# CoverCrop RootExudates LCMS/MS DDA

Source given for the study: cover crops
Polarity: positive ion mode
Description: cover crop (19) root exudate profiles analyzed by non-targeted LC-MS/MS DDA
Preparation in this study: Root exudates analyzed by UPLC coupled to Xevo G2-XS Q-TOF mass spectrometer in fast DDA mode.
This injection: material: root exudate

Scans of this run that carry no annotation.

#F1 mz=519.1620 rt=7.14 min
**>25%** 125.1024 149.0284 197.0512 207.0698 209.0509 237.0858 249.1169 279.1400 305.0973 323.1529

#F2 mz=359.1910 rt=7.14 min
**>25%** 105.0329 163.0799 237.1230 296.2203 315.2303 342.2570
**<25%** 103.1023 106.0438 278.2504 298.2372

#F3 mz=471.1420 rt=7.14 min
**>25%** 149.0251 207.0645 207.0736 265.1089 265.1199
**<25%** 189.0502 189.0594 208.0724 297.0387 371.1788

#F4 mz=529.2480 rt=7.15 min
**>25%** 121.0632 149.0239 193.0551 207.0649 207.0782 237.1151 238.1478 245.1574 277.1072 446.0628

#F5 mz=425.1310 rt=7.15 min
**>25%** 114.0930 137.0999 240.2305 240.2380 241.2369 242.2374 259.1255 262.1233 367.1219 379.1998

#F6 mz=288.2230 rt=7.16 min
**>25%** 88.0742 242.2443
**<25%** 70.0645 74.0591 105.0357 105.0787 120.0632 153.1013 229.0996 242.2555

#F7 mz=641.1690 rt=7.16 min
**>25%** 435.1150 435.1340 436.1120 436.1317
**<25%** 229.0772 232.2177 287.1039 479.7650 493.1805 596.3186

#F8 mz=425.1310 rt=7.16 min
**>25%** 207.0672 240.2344 241.2339 269.1453 385.1487 385.1648
**<25%** 206.1163 259.1401 367.1221 385.1324

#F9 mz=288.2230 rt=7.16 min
**>25%** 88.0756 229.0968 242.2536
**<25%** 105.0732 131.0914 149.0278 159.1152 227.0882 230.1290 242.2431

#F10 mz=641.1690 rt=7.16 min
**>25%** 229.0706 307.2277 435.1198 493.1596
**<25%** 101.0634 247.1053 436.1260 584.7953 623.2751 624.9323

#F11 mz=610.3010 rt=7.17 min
**>25%** 184.0865 219.1437 260.1179 265.1099 324.3235 395.7074 423.2233 453.1200 503.2966 520.0915

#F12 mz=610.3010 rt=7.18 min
**>25%** 265.1107 322.1568 389.6948 422.2207 469.0691 478.1555 490.2013 525.2984 543.7744 562.4343

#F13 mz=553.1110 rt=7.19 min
**>25%** 207.0677 229.0487
**<25%** 149.0221 171.0078 340.8903 363.1086 395.0765 413.1240 435.1062 454.1214

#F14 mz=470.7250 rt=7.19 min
**>25%** 72.0810 114.0988 146.0592 149.0213 156.0787 189.0505 224.1978 235.1233 253.1299 265.1057

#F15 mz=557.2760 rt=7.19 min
**>25%** 221.1085 241.1100 283.7325 398.7897 421.1485 450.2466 458.2982 505.3836 528.2643 539.3572

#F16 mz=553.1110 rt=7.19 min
**>25%** 207.0680 229.0478
**<25%** 149.0238 171.0045 207.0608 230.0477 230.0577 395.0752 413.1288 435.1072

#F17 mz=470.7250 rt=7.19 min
**>25%** 146.0576 149.0298 156.0843 207.0719 235.1268 253.1293 265.1077 274.1224
**<25%** 156.0745 398.1821

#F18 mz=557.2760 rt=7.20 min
**>25%** 170.1175 173.1026 175.1193 240.2392 265.1039 305.0627 320.1336 385.2089 430.1730 511.9541

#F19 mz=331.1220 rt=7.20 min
**>25%** 94.0702 128.0623 146.0795 162.1344 205.1030 217.0905 227.1435 248.0933 273.1432 285.2477

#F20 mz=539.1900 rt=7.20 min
**>25%** 247.0682 261.0847 301.1197 315.1362
**<25%** 217.0963 261.1008 262.0915 302.1190 315.1213 316.1390

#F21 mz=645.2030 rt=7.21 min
**>25%** 149.0233 207.0629 207.0738 247.0961 247.1060 265.1120 421.1483 452.6872
**<25%** 215.1001 634.1721

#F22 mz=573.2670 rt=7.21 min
**>25%** 117.0630 120.0794 157.0541 174.1148 240.2363 261.1607 265.1270 309.2646 417.0568 424.3509

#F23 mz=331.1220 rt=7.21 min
**>25%** 114.0178 129.0796 140.0547 164.1059 181.0741 193.1292 197.1447 215.1378 269.7378 299.0936

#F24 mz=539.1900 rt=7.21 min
**>25%** 247.0690 261.0863 301.1121 315.1300
**<25%** 217.0934 217.1043 262.0974 315.1433 316.7609 440.2508

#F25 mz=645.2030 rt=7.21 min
**>25%** 149.0245 207.0619 207.0722 215.1008 247.0745 277.0766
**<25%** 157.0535 237.0407 247.1023 265.1052

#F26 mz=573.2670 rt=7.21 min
**>25%** 207.0634 207.0773 265.1094 279.1246 363.1595 396.1992 400.1473 422.9679 515.3039 551.2424

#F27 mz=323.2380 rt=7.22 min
**>25%** 86.0976 138.0929 139.0849 196.1700 224.1633
**<25%** 77.0433 100.1179 223.1767 225.1793 263.1107

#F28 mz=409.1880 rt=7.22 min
**>25%** 100.1114 109.0974 181.1285 305.2470 369.1222 370.2432 388.2057 392.2620 392.3184 409.1853

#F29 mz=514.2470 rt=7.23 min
**>25%** 195.0038 207.0655 215.0977 265.1086 323.1488 342.2436 442.2112 451.8092 468.3935 497.3779

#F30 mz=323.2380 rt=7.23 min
**>25%** 86.0986 100.1114 138.0929 139.0769 149.0183 149.0371 162.1111 223.1868 224.1660 248.1788
